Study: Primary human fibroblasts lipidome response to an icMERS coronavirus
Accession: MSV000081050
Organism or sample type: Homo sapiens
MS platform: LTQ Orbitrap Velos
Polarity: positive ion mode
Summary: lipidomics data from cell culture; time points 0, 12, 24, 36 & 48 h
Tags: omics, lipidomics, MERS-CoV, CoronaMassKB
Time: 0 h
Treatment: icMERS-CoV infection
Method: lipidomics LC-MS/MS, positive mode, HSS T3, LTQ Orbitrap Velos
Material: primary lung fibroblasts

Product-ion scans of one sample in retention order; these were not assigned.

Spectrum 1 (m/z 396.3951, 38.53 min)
-----
111.1060:4%
130.1538:5%
192.1539:4%
193.2092:3%
250.2709:3%
267.3148:5%
280.9888:4%
335.3731:4%
336.3205:10%
340.3327:6%
350.4319:21%
354.6607:4%
361.3171:4%
378.4496:100%
-----

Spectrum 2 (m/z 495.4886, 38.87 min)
-----
95.0850:4%
109.1013:14%
116.1177:4%
128.9533:7%
157.8971:100%
196.8031:4%
219.9885:5%
314.3020:4%
333.8838:5%
354.0295:4%
383.1392:14%
413.1276:5%
439.2029:11%
472.2553:4%
-----

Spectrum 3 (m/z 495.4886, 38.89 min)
-----
155.1478:6%
267.2743:6%
323.3314:11%
360.4039:5%
407.3410:9%
411.3299:11%
421.4046:5%
439.3158:31%
463.5240:8%
464.4912:6%
477.4529:100%
478.5157:84%
483.5919:6%
487.4513:5%
-----

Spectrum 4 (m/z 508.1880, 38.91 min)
-----
237.0565:29%
311.1778:7%
448.5289:4%
459.1980:100%
460.4720:2%
490.4195:62%
491.5802:6%
-----

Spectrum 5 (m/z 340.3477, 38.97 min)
-----
136.1157:3%
150.1309:2%
199.2440:3%
241.2448:3%
242.2964:3%
255.2465:2%
256.2345:3%
270.2303:3%
284.3088:3%
304.3449:17%
305.3224:45%
321.3263:2%
322.3390:22%
323.3303:100%
-----

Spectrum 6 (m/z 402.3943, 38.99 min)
-----
71.0900:7%
85.0303:12%
97.0817:9%
99.1280:6%
109.0672:8%
114.9967:100%
127.1353:6%
133.0273:7%
191.1502:6%
234.1695:6%
283.3147:12%
330.3800:6%
384.3369:21%
385.3162:27%
-----

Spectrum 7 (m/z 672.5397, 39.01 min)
-----
138.0604:2%
363.3028:2%
475.5031:43%
476.5059:3%
500.4548:4%
501.5595:8%
518.4567:4%
560.4366:100%
598.5812:2%
612.5519:17%
613.6055:7%
654.5517:5%
655.6207:5%
657.6317:3%
-----

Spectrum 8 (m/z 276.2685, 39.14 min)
-----
137.0940:15%
152.1414:16%
160.0956:21%
163.1126:10%
177.1620:17%
178.1842:27%
215.9934:29%
221.1920:27%
229.0516:14%
230.2536:8%
234.2437:39%
241.1236:17%
258.2976:62%
259.1228:100%
-----

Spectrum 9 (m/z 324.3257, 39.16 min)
-----
83.0289:21%
95.0286:16%
97.1071:48%
125.1647:20%
221.2779:21%
239.1118:30%
264.2024:53%
265.0099:51%
268.2762:29%
279.2572:24%
281.1645:31%
283.3473:15%
306.3080:100%
307.2530:87%
-----

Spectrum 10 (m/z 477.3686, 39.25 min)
-----
102.0475:7%
209.1566:17%
268.2703:24%
331.3345:5%
365.2913:5%
392.0916:5%
393.1526:8%
403.4199:5%
419.1545:13%
421.3505:16%
441.5157:6%
445.3493:6%
459.4308:100%
460.3946:24%
-----

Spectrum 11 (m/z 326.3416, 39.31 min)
-----
132.1734:12%
158.0316:8%
175.0294:28%
177.1625:13%
241.0943:10%
250.9833:100%
253.1499:9%
266.1006:10%
267.1571:23%
281.3395:9%
284.2039:24%
308.2545:37%
309.3260:39%
318.3050:17%
-----

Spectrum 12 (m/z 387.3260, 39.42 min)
-----
134.9975:2%
149.0066:2%
172.9962:9%
201.0360:100%
201.8800:3%
219.1273:7%
261.0366:2%
369.3290:21%
370.3154:3%
-----

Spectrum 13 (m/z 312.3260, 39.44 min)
-----
97.9750:6%
125.1307:8%
140.9442:6%
185.0952:8%
193.2139:6%
201.1818:8%
226.9818:11%
252.1256:12%
257.3225:9%
267.2347:8%
276.3192:7%
284.2580:8%
294.3080:100%
295.1899:24%
-----

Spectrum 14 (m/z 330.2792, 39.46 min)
-----
122.9826:11%
148.1877:14%
203.0826:18%
209.1096:12%
213.1742:25%
246.1481:25%
253.0376:46%
254.0436:17%
255.0906:18%
270.3216:100%
284.3230:41%
300.3667:15%
312.2581:68%
313.2818:41%
-----

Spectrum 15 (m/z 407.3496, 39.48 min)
-----
97.0315:7%
110.9978:7%
122.9601:7%
239.1340:7%
295.1010:15%
305.3427:8%
319.3259:31%
333.3871:8%
347.2503:22%
349.4009:19%
361.3665:6%
371.4514:12%
389.3553:100%
390.3862:6%
-----

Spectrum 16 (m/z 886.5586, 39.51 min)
-----
577.2067:7%
703.5573:14%
717.4598:9%
759.6278:16%
762.5493:11%
800.8856:34%
809.5899:14%
811.1343:10%
823.9181:11%
827.5644:100%
837.8041:7%
850.6083:9%
854.9358:12%
868.4662:24%
-----

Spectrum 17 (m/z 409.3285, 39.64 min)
-----
111.0269:6%
122.9740:7%
137.0619:4%
151.1083:16%
165.0968:7%
207.1825:6%
293.3125:5%
309.3029:4%
335.3515:5%
349.3492:7%
353.3321:10%
373.3821:14%
390.3726:4%
391.4135:100%
-----

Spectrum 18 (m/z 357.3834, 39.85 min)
-----
119.8535:19%
123.1504:18%
128.9540:24%
149.0574:18%
160.0792:21%
313.8807:23%
339.3456:100%
350.3261:21%
-----

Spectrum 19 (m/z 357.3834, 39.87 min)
-----
212.0260:3%
217.0572:4%
231.2636:11%
251.2313:3%
269.2922:5%
282.2852:4%
283.2624:6%
297.2919:4%
301.2679:15%
312.3887:100%
313.0034:9%
321.2531:3%
327.1383:4%
348.3137:5%
-----

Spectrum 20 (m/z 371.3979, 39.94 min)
-----
111.0436:5%
128.9533:5%
129.0549:5%
163.9251:3%
172.9891:3%
195.0353:10%
203.1413:5%
266.9995:5%
268.2624:5%
277.0267:14%
285.0102:12%
292.0067:3%
353.3604:100%
355.0712:9%
-----

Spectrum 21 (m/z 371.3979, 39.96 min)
-----
111.0789:2%
147.0668:7%
203.1244:4%
241.1984:6%
259.1805:16%
283.1618:3%
353.4229:100%
355.1596:47%
356.1979:5%
-----

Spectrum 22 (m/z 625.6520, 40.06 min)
-----
209.0954:2%
264.2264:2%
286.9241:2%
312.3257:55%
313.3293:100%
314.3326:56%
-----

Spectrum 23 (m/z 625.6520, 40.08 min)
-----
312.3321:51%
313.3255:100%
314.3141:50%
-----

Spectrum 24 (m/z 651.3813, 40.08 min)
-----
483.1930:12%
511.2239:2%
539.2554:100%
595.3184:51%
651.3810:9%
-----

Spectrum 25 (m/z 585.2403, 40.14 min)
-----
211.1076:28%
339.9658:13%
566.6948:6%
568.1069:100%
-----

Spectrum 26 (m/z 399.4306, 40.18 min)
-----
129.0086:8%
198.9948:14%
231.2211:17%
255.1182:53%
273.1793:17%
299.1810:100%
300.2212:9%
339.2769:10%
341.2668:3%
343.3243:8%
369.4287:3%
381.2516:31%
382.1606:11%
399.4279:18%
-----

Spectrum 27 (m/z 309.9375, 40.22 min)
-----
70.9824:21%
81.0187:20%
97.1105:22%
109.0258:36%
111.1167:19%
123.0476:34%
137.1505:25%
150.9761:21%
179.1286:20%
184.2027:29%
212.2582:52%
291.3428:52%
292.2834:100%
293.2986:47%
-----

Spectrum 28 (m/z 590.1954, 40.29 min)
-----
262.2144:7%
270.3293:7%
297.1516:7%
394.3239:9%
423.4778:7%
425.5143:8%
501.4705:10%
505.2207:10%
530.2925:33%
532.5306:8%
543.5024:9%
571.6389:48%
572.6025:33%
573.4969:100%
-----

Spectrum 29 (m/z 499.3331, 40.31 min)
-----
387.2080:14%
443.2708:100%
499.3332:15%
-----

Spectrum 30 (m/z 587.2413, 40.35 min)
-----
211.1012:17%
212.1548:3%
213.1448:4%
340.0864:3%
342.0445:8%
527.4019:2%
568.4519:8%
569.6245:36%
570.2612:100%
-----

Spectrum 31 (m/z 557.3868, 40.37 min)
-----
357.2934:11%
371.3364:10%
377.1483:11%
452.3916:14%
475.4870:10%
497.5428:18%
499.4098:23%
501.3173:39%
512.6203:12%
525.3790:15%
538.6002:32%
539.4731:100%
540.5250:68%
549.0206:23%
-----

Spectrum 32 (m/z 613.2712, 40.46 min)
-----
356.2092:15%
357.1140:21%
358.1555:16%
433.1904:12%
553.5461:18%
555.6130:19%
557.3195:13%
569.3969:13%
577.1290:13%
594.5990:22%
595.6046:100%
596.4866:22%
599.2916:16%
604.9707:9%
-----

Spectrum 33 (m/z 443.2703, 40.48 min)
-----
331.1455:34%
387.2081:100%
443.2707:97%
-----

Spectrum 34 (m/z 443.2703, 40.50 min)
-----
383.3809:3%
386.2411:3%
387.3570:100%
388.3197:9%
398.3413:2%
425.4497:10%
434.4404:2%
-----

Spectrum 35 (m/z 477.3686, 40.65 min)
-----
151.1312:7%
253.2559:6%
268.1820:6%
323.3325:7%
375.3720:6%
393.2513:5%
417.2422:12%
419.3153:12%
431.4478:5%
441.4176:18%
445.5027:6%
458.5238:7%
459.4718:100%
460.5577:24%
-----

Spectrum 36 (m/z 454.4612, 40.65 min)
-----
95.0850:6%
105.9677:4%
111.9773:5%
113.9661:4%
119.8975:4%
128.9528:9%
144.1692:5%
218.2523:4%
261.3207:4%
299.2341:4%
331.0517:5%
436.4569:7%
448.6867:6%
454.4625:100%
-----

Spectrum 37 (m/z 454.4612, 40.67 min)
-----
234.1927:4%
287.3256:7%
329.3459:3%
350.3686:5%
380.6763:4%
394.3843:8%
395.3250:4%
396.4722:4%
397.2429:4%
409.5047:8%
411.2099:6%
419.3566:4%
437.4939:100%
439.4941:3%
-----

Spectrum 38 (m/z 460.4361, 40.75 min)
-----
99.0953:4%
109.0720:4%
113.0458:24%
126.9539:5%
130.9784:100%
149.0759:5%
153.0931:5%
376.1397:5%
404.3246:10%
405.3693:4%
415.4733:7%
424.4911:8%
442.4743:21%
443.4338:20%
-----

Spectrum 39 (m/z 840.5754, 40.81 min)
-----
184.0664:13%
437.2486:4%
509.2687:27%
510.3228:14%
620.4587:4%
655.6463:24%
702.5117:6%
755.6186:10%
780.8238:4%
782.6584:9%
804.7698:16%
806.7137:27%
822.6437:100%
823.6505:6%
-----

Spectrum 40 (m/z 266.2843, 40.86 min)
-----
223.9783:5%
224.9789:13%
266.2842:100%
-----

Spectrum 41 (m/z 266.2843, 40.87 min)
-----
67.0833:12%
123.0245:13%
137.1434:13%
168.1637:14%
196.2188:50%
206.1098:14%
207.0999:16%
209.2112:27%
210.2269:37%
223.8613:13%
238.2549:17%
248.1857:100%
249.1945:71%
250.0110:13%
-----

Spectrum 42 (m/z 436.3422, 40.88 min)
-----
98.9839:52%
123.1172:27%
128.9534:53%
129.9558:28%
137.1334:33%
149.0233:100%
165.9462:24%
213.8432:24%
251.8041:24%
291.1132:25%
335.1690:29%
366.4122:28%
396.2748:24%
419.3896:71%
-----

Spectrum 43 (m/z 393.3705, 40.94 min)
-----
97.0776:7%
113.1547:8%
123.1325:8%
137.0793:6%
148.9384:13%
149.8640:9%
151.0208:12%
165.1534:8%
277.2543:19%
335.4117:16%
349.4226:8%
357.4324:21%
375.3737:100%
376.3260:38%
-----

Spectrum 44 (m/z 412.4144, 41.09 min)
-----
102.0546:3%
114.0306:2%
128.9540:4%
158.1169:3%
171.0052:7%
189.0157:15%
196.8895:2%
233.0491:2%
264.2684:3%
301.1406:100%
324.3259:10%
352.3608:3%
394.4039:6%
412.4146:39%
-----

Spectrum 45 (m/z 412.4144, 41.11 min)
-----
95.1292:6%
171.0474:6%
264.3153:9%
281.3184:7%
301.1812:86%
326.8878:11%
355.2503:8%
356.3300:7%
366.4473:10%
367.4493:8%
377.4187:10%
394.3913:100%
395.4707:68%
404.0100:11%
-----

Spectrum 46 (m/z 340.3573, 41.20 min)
-----
85.1089:3%
114.0840:2%
138.1129:3%
208.1282:2%
253.3165:3%
266.2625:3%
296.3582:100%
298.2596:4%
304.3768:4%
323.3619:12%
324.9282:3%
-----

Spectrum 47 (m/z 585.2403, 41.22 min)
-----
211.2399:19%
313.1658:7%
323.2759:7%
340.1126:27%
445.3492:7%
475.3353:6%
511.5220:11%
525.4288:25%
527.5295:25%
533.5479:8%
565.6614:10%
566.7610:42%
567.5467:70%
568.2885:100%
-----

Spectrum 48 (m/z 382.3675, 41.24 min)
-----
95.0852:21%
97.1008:10%
109.1007:23%
111.1165:13%
123.1174:8%
128.9544:10%
153.1951:8%
305.3185:14%
323.3303:64%
324.3254:63%
326.0675:8%
352.3588:17%
354.3731:100%
364.3579:82%
-----

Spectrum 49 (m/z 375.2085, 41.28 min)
-----
263.0833:18%
319.1457:73%
375.2081:100%
-----

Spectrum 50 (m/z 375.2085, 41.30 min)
-----
319.1334:100%
320.1765:10%
357.3594:6%
359.0768:4%
-----

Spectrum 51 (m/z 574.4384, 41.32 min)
-----
292.2755:27%
437.7395:20%
461.4230:24%
487.3490:45%
489.0096:21%
490.2835:28%
498.5902:17%
501.2517:27%
515.4169:20%
528.6085:18%
537.6996:20%
555.4935:33%
556.5175:100%
557.4337:46%
-----

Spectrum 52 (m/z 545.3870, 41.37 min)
-----
308.3173:10%
427.3114:8%
465.2357:8%
486.5688:16%
487.4157:78%
488.4715:6%
489.3579:7%
490.3765:6%
501.5038:17%
502.6679:8%
510.8960:8%
514.4942:7%
528.5048:62%
529.4338:100%
-----

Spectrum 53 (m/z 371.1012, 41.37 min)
-----
149.0449:6%
189.1270:2%
195.0356:5%
203.1429:4%
266.9989:35%
268.9783:4%
281.0510:14%
285.0095:100%
299.0615:13%
342.3727:31%
343.3758:7%
352.3575:13%
353.3610:3%
355.0700:17%
-----

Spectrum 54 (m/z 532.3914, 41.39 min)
-----
375.2079:64%
431.2705:100%
487.3328:45%
-----

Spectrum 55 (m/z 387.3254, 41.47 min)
-----
173.0949:10%
187.1729:2%
201.1237:100%
202.0393:3%
205.1264:2%
217.1904:6%
219.1633:13%
233.2478:3%
243.1643:17%
331.2872:2%
369.4377:12%
-----

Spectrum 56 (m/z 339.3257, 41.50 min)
-----
95.0852:85%
97.1009:58%
109.1011:70%
111.1167:32%
123.1168:50%
125.1323:8%
137.1325:28%
151.1481:13%
165.1639:8%
247.2423:7%
249.2578:23%
265.2520:5%
267.2681:100%
322.3173:7%
-----

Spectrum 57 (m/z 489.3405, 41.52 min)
-----
319.1450:4%
320.1490:12%
321.1519:10%
375.2079:10%
376.2115:67%
377.2143:100%
432.2738:11%
433.2772:34%
489.3403:3%
-----

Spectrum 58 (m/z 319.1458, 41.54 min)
-----
263.0831:100%
319.1456:56%
-----

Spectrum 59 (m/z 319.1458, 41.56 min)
-----
109.0698:3%
150.9881:3%
202.2111:3%
263.0665:100%
264.1605:11%
301.1370:8%
-----

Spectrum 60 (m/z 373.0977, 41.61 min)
-----
266.9995:3%
267.9978:3%
268.9964:16%
283.0468:3%
285.0093:15%
286.0102:8%
287.0066:54%
301.0593:2%
341.0368:2%
357.0674:100%
-----
